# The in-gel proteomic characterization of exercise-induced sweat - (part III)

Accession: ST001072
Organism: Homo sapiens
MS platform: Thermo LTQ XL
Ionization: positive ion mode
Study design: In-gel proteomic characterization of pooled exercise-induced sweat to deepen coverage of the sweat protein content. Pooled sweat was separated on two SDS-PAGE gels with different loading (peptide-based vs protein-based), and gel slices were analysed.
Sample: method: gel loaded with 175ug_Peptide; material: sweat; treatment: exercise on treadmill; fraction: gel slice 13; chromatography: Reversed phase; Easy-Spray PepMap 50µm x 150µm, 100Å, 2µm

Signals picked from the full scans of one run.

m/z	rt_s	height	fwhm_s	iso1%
959.741	738	3.9e3	60	-
982.774	738	3.9e3	36	-
540.872	738	3.8e3	69	-
727.782	738	3.6e3	45	-
684.857	738	3.5e3	60	-
814.817	747	1.1e4	93	-
577.899	747	1.1e4	82	-
836.799	747	8.6e3	62	-
988.785	747	8.2e3	58	-
1057.714	747	8.2e3	85	-
1082.778	747	7.4e3	117	-
594.853	747	7.2e3	41	-
698.829	747	6.0e3	73	-
950.792	747	5.4e3	70	-
883.804	747	4.2e3	83	-
717.808	747	4.1e3	60	-
494.849	747	3.5e3	69	-
1156.714	756	1.4e4	75	-
1080.750	756	9.9e3	53	-
1086.767	756	9.0e3	95	-
844.816	756	8.9e3	145	-
602.845	756	8.3e3	53	-
556.888	756	7.1e3	123	-
839.784	756	6.8e3	68	-
1302.644	756	6.7e3	44	-
850.833	756	5.8e3	93	-
1112.728	756	5.6e3	62	-
594.925	756	5.5e3	122	-
750.784	756	5.5e3	151	-
575.847	756	5.2e3	110	-
1102.776	756	5.2e3	50	-
1140.731	756	5.1e3	37	-
1232.732	756	4.8e3	49	-
862.763	756	4.5e3	60	-
1096.725	756	4.5e3	50	-
793.817	756	4.3e3	71	-
691.815	756	4.1e3	64	-
908.742	756	2.9e3	50	-
900.736	762	1.4e4	133	-
775.807	762	1.4e4	123	-
394.904	762	1.3e4	146	-
917.799	762	1.1e4	84	-
700.824	762	9.1e3	102	-
1014.721	762	8.9e3	68	-
859.804	762	8.7e3	81	-
980.791	762	8.4e3	63	-
796.851	762	8.2e3	88	-
660.876	762	8.1e3	136	-
718.836	762	7.5e3	112	-
703.807	762	7.4e3	119	-
870.820	762	7.2e3	63	-
614.810	762	6.8e3	128	-
524.900	762	6.6e3	81	-
1118.706	762	6.5e3	40	-
678.786	762	6.5e3	122	-
1069.747	762	6.3e3	50	-
1105.715	762	6.3e3	22	-
1011.719	762	5.8e3	64	-
972.773	762	5.6e3	50	-
716.797	762	4.9e3	55	-
820.834	762	4.3e3	21	-
1150.697	766	1.2e4	76	-
1108.711	766	1.0e4	157	-
1047.757	766	1.0e4	99	-
680.870	766	9.4e3	86	-
1172.687	766	9.0e3	110	-
1183.733	766	8.9e3	47	-
852.809	766	8.5e3	57	-
720.811	766	7.7e3	119	-
791.781	766	7.0e3	78	-
1121.798	766	6.2e3	66	-
808.745	766	5.7e3	49	-
678.842	766	5.6e3	116	-
1154.719	766	4.8e3	69	-
570.866	766	4.6e3	56	-
582.802	766	4.0e3	44	-
682.895	766	4.0e3	65	-
506.895	766	3.9e3	29	-
412.909	770	1.2e4	123	-
1120.746	770	1.1e4	56	-
1240.747	770	1.1e4	76	-
985.824	770	9.5e3	99	-
1163.667	770	9.5e3	68	80
567.833	770	8.8e3	138	-
833.766	770	8.0e3	110	-
800.828	770	7.5e3	44	-
842.816	770	6.9e3	94	-
572.848	770	6.8e3	52	-
405.953	770	6.6e3	65	-
1038.711	770	6.4e3	30	-
578.844	770	6.2e3	97	-
1370.706	770	6.1e3	86	-
619.807	770	5.8e3	104	-
676.789	770	5.7e3	58	-
1030.696	770	5.5e3	51	-
862.728	770	5.2e3	32	-
1176.699	770	5.1e3	49	94
838.798	770	5.0e3	71	-
536.831	770	5.0e3	109	-
701.886	770	4.7e3	47	-
662.814	770	4.3e3	58	-
756.826	770	4.2e3	63	-
766.799	770	4.1e3	47	-
486.877	770	3.5e3	71	-
706.841	773	1.1e4	61	-
634.803	773	1.0e4	119	-
816.846	773	1.0e4	84	-
933.771	773	7.4e3	55	-
571.882	773	7.3e3	121	-
1053.775	773	7.2e3	80	-
582.860	773	6.6e3	65	-
624.847	773	6.5e3	116	-
944.773	773	6.3e3	59	-
846.756	773	5.7e3	68	-
1148.702	773	5.6e3	125	-
1162.732	773	5.5e3	60	-
1286.672	773	5.4e3	14	-
1076.760	773	4.7e3	58	-
843.779	773	3.8e3	74	-
808.799	773	3.6e3	69	-
890.781	776	1.4e4	105	-
1364.687	776	1.1e4	20	-
764.761	776	9.7e3	162	-
590.853	776	8.0e3	76	-
868.781	776	7.8e3	114	-
1500.661	776	5.9e3	43	-
846.801	776	4.5e3	67	-
464.889	776	4.4e3	85	-
1270.693	776	3.9e3	42	-
1036.711	778	1.3e4	129	-
1166.670	778	1.2e4	124	-
886.760	778	9.7e3	92	-
830.781	778	7.8e3	55	-
1026.756	778	7.6e3	128	-
1004.758	778	7.0e3	73	-
578.883	778	6.9e3	86	-
1292.685	778	5.6e3	43	-
911.783	780	1.4e4	70	-
1063.730	780	1.0e4	59	-
828.839	780	9.6e3	125	-
797.797	780	8.9e3	84	-
827.808	780	8.2e3	102	-
806.747	780	6.9e3	45	-
862.764	780	4.9e3	33	-
858.751	780	4.4e3	85	-
713.874	783	1.1e4	52	-
854.811	783	8.2e3	94	-
956.763	783	6.6e3	95	-
670.773	783	5.9e3	28	-
1028.697	783	5.1e3	31	-
636.801	783	5.1e3	30	-
1130.701	783	4.8e3	82	-
946.802	788	1.4e4	58	-
639.832	788	1.3e4	145	-
974.815	788	9.2e3	134	-
484.852	788	8.3e3	216	-
470.886	788	7.2e3	111	-
881.761	788	5.0e3	49	-
596.836	788	4.9e3	79	-
1020.739	790	1.3e4	97	-
1244.686	790	1.0e4	89	-
431.917	790	9.4e3	157	-
1250.704	790	8.6e3	153	-
557.831	790	8.2e3	429	-
969.800	790	6.7e3	98	-
1134.714	790	6.7e3	34	-
810.827	790	6.3e3	98	-
906.752	790	6.2e3	105	-
1170.688	790	4.8e3	31	-
582.861	790	4.7e3	31	-
807.799	790	4.1e3	23	-
860.788	793	1.1e4	123	-
661.822	793	7.8e3	149	-
464.889	793	7.2e3	40	-
651.866	793	6.1e3	122	-
466.873	793	4.8e3	123	-
620.827	796	1.2e4	103	-
833.825	796	7.8e3	134	-
1167.677	796	5.7e3	29	-
892.779	796	5.5e3	36	-
1118.706	796	5.3e3	26	-
819.714	796	5.1e3	21	-
488.873	796	4.5e3	64	-
379.917	804	1.4e4	160	-
724.813	804	8.7e3	156	-
1286.671	804	7.3e3	26	-
952.819	804	6.7e3	33	-
904.753	804	4.6e3	93	-
770.778	806	1.2e4	128	-
756.802	806	8.3e3	111	-
1027.693	806	5.3e3	51	-
392.909	809	9.5e3	59	-
808.744	809	5.7e3	24	-
800.829	809	5.1e3	42	-
902.734	814	1.0e4	45	-
927.755	814	7.2e3	160	-
602.845	814	5.6e3	36	-
791.782	814	4.7e3	26	-
421.003	817	6.9e3	65	-
525.847	817	5.4e3	40	-
